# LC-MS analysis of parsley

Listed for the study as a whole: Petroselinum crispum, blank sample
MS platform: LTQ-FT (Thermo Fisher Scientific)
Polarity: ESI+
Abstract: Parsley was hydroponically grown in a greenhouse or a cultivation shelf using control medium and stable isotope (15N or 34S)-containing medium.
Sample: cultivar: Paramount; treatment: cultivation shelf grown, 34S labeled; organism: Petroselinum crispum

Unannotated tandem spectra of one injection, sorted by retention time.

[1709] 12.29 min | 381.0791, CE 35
- High [20-100%]: 189.0690; 290.0187
- Mid [5-20%]: 183.1171; 200.8697; 208.9295; 218.9727; 275.1649; 283.8840
- Low [0-5%]: 129.0116; 164.1283; 170.9679; 186.9955; 199.1175; 275.9566; 294.2986; 296.2203; 299.7158; 321.2594; 335.3362; 357.1326; 363.2762

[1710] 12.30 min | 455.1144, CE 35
- High [20-100%]: 262.8102; 293.0798; 323.0139; 353.3358; 363.2215; 364.1911; 383.1316; 410.2760; 437.2282
- Mid [5-20%]: 275.0572; 277.9658; 324.8993; 336.0877; 346.9493; 395.4195; 417.1681; 418.3064

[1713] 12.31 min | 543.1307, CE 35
- High [20-100%]: 381.1329
- Mid [5-20%]: 363.0826
- Low [0-5%]: 372.1499

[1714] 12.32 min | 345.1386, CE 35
- High [20-100%]: 183.0468
- Mid [5-20%]: 146.9816; 165.0199
- Low [0-5%]: 110.8584; 129.0490; 173.2106; 213.1464; 327.2828

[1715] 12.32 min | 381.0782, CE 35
- High [20-100%]: 290.0690
- Mid [5-20%]: 182.9372; 189.1115; 198.9648; 200.9665; 210.0670; 218.9941; 240.2041; 289.2101; 291.2349
- Low [0-5%]: 144.9996; 188.1613; 237.0649; 242.1443; 270.8984; 292.2778; 307.2533; 338.3112

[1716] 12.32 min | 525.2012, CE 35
- High [20-100%]: 272.3156; 427.0076; 444.3169; 506.8387
- Mid [5-20%]: 147.8118; 165.1251; 183.1529; 185.1678; 186.1349; 307.0323; 325.1348; 332.9961; 343.9220; 353.3093; 354.1346; 363.7136; 366.9592; 386.1088; 435.0209; 465.0157
- Low [0-5%]: 217.1268; 242.9777; 299.1373; 326.0412; 344.7594; 375.2176; 387.9821; 481.5046

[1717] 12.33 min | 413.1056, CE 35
- High [20-100%]: 221.0539; 231.0557; 232.9213
- Mid [5-20%]: 144.8145; 152.9292; 232.0003; 251.1499; 291.1537; 293.2058; 304.3307; 305.2895; 322.8756; 347.2840; 353.3758; 394.7144; 395.3499
- Low [0-5%]: 194.8584; 220.0536; 229.0106; 246.2932; 247.0751; 256.0634; 266.3229; 285.2187; 310.1856; 325.3804

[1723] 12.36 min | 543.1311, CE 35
- High [20-100%]: 381.0712
- Low [0-5%]: 363.1517; 372.3101

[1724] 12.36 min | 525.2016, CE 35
- High [20-100%]: 362.3513; 363.2979; 443.6694; 444.3976
- Mid [5-20%]: 272.1331; 273.0967; 344.9747
- Low [0-5%]: 180.8767; 192.1732; 225.2166; 277.0935; 299.2671; 324.9549; 332.6714; 367.1921; 403.8512; 413.8246; 427.1353; 436.7889; 453.1815; 506.6894

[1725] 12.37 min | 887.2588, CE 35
- High [20-100%]: 332.3930; 348.0112; 539.4785; 815.5002

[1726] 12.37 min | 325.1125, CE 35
- High [20-100%]: 162.9037; 268.1564; 288.8693
- Mid [5-20%]: 126.9350; 144.9282; 269.2589; 271.0541
- Low [0-5%]: 96.9226; 212.1204; 247.0821; 253.1169; 259.0150; 288.0244; 306.9041

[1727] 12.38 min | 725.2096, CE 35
- High [20-100%]: 288.4877; 399.2437; 440.6404; 563.3694

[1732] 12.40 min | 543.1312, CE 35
- High [20-100%]: 381.1309
- Low [0-5%]: 363.0812; 451.6143

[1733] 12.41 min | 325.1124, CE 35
- High [20-100%]: 162.8722; 268.1763; 269.2451; 270.9865; 289.0363
- Mid [5-20%]: 127.0246; 144.8889; 253.0753; 258.9620; 306.9429
- Low [0-5%]: 96.9738; 108.9973; 199.0027; 212.0815; 217.0241; 223.0482; 229.1141; 241.0548; 247.0914; 258.2616

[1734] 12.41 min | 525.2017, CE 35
- High [20-100%]: 363.1675; 444.3286
- Mid [5-20%]: 192.0703; 353.7614; 426.9672
- Low [0-5%]: 182.9632; 201.0361; 201.9989; 225.0845; 273.1047; 381.1725; 434.9613; 483.2936

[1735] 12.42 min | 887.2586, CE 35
- High [20-100%]: 563.2723; 723.9626; 767.5045

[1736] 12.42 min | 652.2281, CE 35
- High [20-100%]: 310.1695; 325.0758; 490.0273
- Mid [5-20%]: 271.2350; 306.7828; 342.0580; 342.8575; 486.8151; 519.4587
- Low [0-5%]: 252.9948; 274.2051; 288.9256; 327.0938; 370.1040; 403.2963; 469.2531; 471.2389; 471.9747; 480.3245; 549.5644

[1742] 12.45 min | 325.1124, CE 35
- High [20-100%]: 162.9704; 268.1772; 270.9650; 288.2748; 288.9637
- Mid [5-20%]: 127.0126; 144.9551; 253.1721; 258.7845; 269.1953; 307.1859
- Low [0-5%]: 97.0070; 109.0166; 192.7735; 199.0295; 211.0623; 212.1180; 216.8943; 222.1163; 223.0677; 229.1527; 247.1424

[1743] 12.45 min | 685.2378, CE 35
- High [20-100%]: 523.3802; 649.1118

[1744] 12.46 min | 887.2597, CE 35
- High [20-100%]: 357.2328; 605.3714; 754.8846

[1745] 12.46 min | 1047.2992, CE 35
- High [20-100%]: 765.1877; 914.6752

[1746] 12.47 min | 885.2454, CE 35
- High [20-100%]: 543.8022; 717.5489; 723.2120

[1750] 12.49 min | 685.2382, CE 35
- High [20-100%]: 378.4501; 658.3453

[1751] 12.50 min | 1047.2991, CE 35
- High [20-100%]: 387.5837; 854.5032

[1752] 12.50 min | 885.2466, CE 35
- High [20-100%]: 478.1705; 559.3624

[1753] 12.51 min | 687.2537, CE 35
- High [20-100%]: 525.1878
- Mid [5-20%]: 362.9331; 497.4035
- Low [0-5%]: 522.5353

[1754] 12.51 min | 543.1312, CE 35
- High [20-100%]: 381.1109; 382.1294
- Low [0-5%]: 363.1364; 364.2553

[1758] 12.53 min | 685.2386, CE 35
- High [20-100%]: 598.5194; 649.4077

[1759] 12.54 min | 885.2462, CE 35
- High [20-100%]: 840.5224

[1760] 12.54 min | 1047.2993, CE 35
- High [20-100%]: 542.4661; 635.2572; 691.1733; 852.6780; 1019.6517

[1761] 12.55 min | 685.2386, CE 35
- High [20-100%]: 525.2702
- Mid [5-20%]: 541.1064; 640.9390; 650.1191
- Low [0-5%]: 379.3837; 495.3750

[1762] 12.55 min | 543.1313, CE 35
- High [20-100%]: 381.1104; 382.2058
- Low [0-5%]: 363.1902; 364.2077

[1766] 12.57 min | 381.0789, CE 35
- High [20-100%]: 200.8268; 203.0441; 213.8784; 219.9578; 302.1488; 335.2002
- Mid [5-20%]: 220.9957; 265.9457; 284.8678; 311.0644

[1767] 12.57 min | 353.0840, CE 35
- High [20-100%]: 128.0798; 189.2047; 190.1766; 191.1891; 207.0321; 317.0916; 335.2427; 343.1974
- Mid [5-20%]: 205.9971; 241.3060; 248.9651; 277.2458; 282.3124; 323.0685; 324.2299
- Low [0-5%]: 272.0207

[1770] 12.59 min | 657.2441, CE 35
- High [20-100%]: 188.9509; 237.1383; 314.9329; 333.6647; 447.1050; 463.4056; 468.9888; 477.1028; 495.1412; 559.0731; 639.1848
- Mid [5-20%]: 278.9547; 313.2100; 541.1182; 599.5450; 627.5016

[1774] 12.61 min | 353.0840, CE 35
- High [20-100%]: 125.0347; 231.1470; 242.1298; 249.0852; 325.3979; 334.2244; 334.9276; 335.7844
- Mid [5-20%]: 219.1949; 241.1302; 244.9318; 298.9142; 304.2281; 322.8810

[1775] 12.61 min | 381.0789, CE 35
- High [20-100%]: 123.0941; 201.8247; 202.7967; 221.1676; 253.2558; 284.2650; 285.2779; 339.1758; 365.0125
- Mid [5-20%]: 142.9817; 205.1555; 220.0870; 251.2572; 306.8195; 320.6540; 337.2473; 353.2529; 364.2924

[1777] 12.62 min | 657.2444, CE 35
- High [20-100%]: 495.1190
- Mid [5-20%]: 242.7413; 314.9429; 331.9731; 332.9802; 404.7910; 411.2578; 463.4711; 491.1139
- Low [0-5%]: 374.8519; 397.0377; 455.1949

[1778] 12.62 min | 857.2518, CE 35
- High [20-100%]: 353.1726; 441.0338; 495.5240; 602.2805; 646.4656; 657.3445; 662.0812; 691.2435; 797.0591; 827.2411

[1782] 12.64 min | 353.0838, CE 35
- High [20-100%]: 117.9201; 140.8856; 170.9710; 189.0283; 193.1285; 200.9195; 207.1983; 214.9533; 240.1471; 241.2618; 261.7562; 265.0217; 280.2797; 307.3324; 312.2187; 317.0801; 334.6974
- Mid [5-20%]: 142.9702; 192.2442; 235.1063

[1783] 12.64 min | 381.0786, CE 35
- High [20-100%]: 203.0222; 220.9884; 284.9688; 293.0564; 295.3597; 322.2411; 337.0923; 338.3765; 364.9725; 373.3315
- Mid [5-20%]: 228.9560; 234.8139; 292.3203; 305.3144

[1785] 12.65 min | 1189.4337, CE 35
- High [20-100%]: 999.4019

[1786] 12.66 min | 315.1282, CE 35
- High [20-100%]: 152.9980; 296.9037
- Mid [5-20%]: 117.0898; 164.8949; 176.9453; 183.0835; 189.0543; 210.0445; 224.8450
- Low [0-5%]: 98.9015; 108.0670; 123.1496; 133.1368; 134.8592; 147.0753; 161.1727; 193.1842; 216.7499; 245.1287; 255.2642; 265.1104; 271.2597; 273.2454; 287.0287; 305.9335; 306.7877

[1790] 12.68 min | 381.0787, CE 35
- High [20-100%]: 201.0312; 204.2299; 219.0037; 290.1806; 291.1737; 321.1485; 363.1656
- Mid [5-20%]: 126.0193; 205.1939; 214.8318; 216.2563; 234.9729; 275.3440; 276.1550; 277.0424; 301.1758; 305.2126; 333.1923; 335.2651; 337.1959; 355.7347
- Low [0-5%]: 188.8667; 212.9549; 248.0045; 320.1481; 327.1550

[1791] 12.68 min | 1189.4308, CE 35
- High [20-100%]: 1172.2332

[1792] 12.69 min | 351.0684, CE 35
- High [20-100%]: 108.8917; 189.1363; 261.0655; 333.2380
- Mid [5-20%]: 146.9837; 182.9546; 187.0512; 246.0330; 260.2034; 269.1758; 285.0784; 306.9268; 332.2949
- Low [0-5%]: 115.0235; 186.0622; 187.9912; 199.2195; 219.1732; 224.8525; 227.0687; 243.0793; 246.9118; 248.9822; 264.1816; 284.2747; 290.7789; 296.1100; 321.1581

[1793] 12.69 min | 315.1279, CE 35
- High [20-100%]: 152.9709; 296.9538
- Mid [5-20%]: 117.0690; 134.9817; 165.0023; 183.0434; 210.0801; 273.2614
- Low [0-5%]: 129.9925; 176.8744; 188.8966; 193.1062; 215.1661; 225.1362; 227.0822; 238.9701; 257.1472; 271.2206; 299.9915

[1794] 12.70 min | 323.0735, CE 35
- High [20-100%]: 225.0134; 230.8394; 255.2044; 276.9323; 278.9815; 286.2682; 305.0141
- Mid [5-20%]: 132.9956; 139.9571; 142.1696; 149.8931; 152.9972; 200.2450; 204.0026; 205.0763; 205.9605; 218.1609; 245.2935; 249.3127; 251.0794; 263.2886; 263.9120; 265.8178; 282.1954; 290.9676; 293.2180; 304.0632; 321.2278

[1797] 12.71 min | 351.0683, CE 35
- High [20-100%]: 126.9335; 189.0003; 260.1433; 261.1361; 309.3120
- Mid [5-20%]: 118.0087; 151.9701; 155.9654; 168.9391; 183.0301; 185.9120; 187.1688; 207.0313; 219.1248; 231.2877; 242.9755; 273.0762; 288.2768; 321.3158; 332.3389; 333.2706
- Low [0-5%]: 114.8959; 132.1013; 147.0275; 164.9115; 241.2010; 315.0807

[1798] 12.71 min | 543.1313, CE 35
- High [20-100%]: 381.1558
- Mid [5-20%]: 382.1093
- Low [0-5%]: 363.1883

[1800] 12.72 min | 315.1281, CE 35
- High [20-100%]: 296.9011
- Mid [5-20%]: 152.8994; 164.8610; 183.1051; 210.1583; 224.9763; 286.3599
- Low [0-5%]: 135.0067; 159.1468; 167.0096; 173.0305; 184.9702; 187.2303; 188.8715; 190.9898; 193.0177; 212.8304; 227.0910; 231.2019; 239.1852; 271.1298; 271.9796; 279.1208; 298.0390; 300.0657
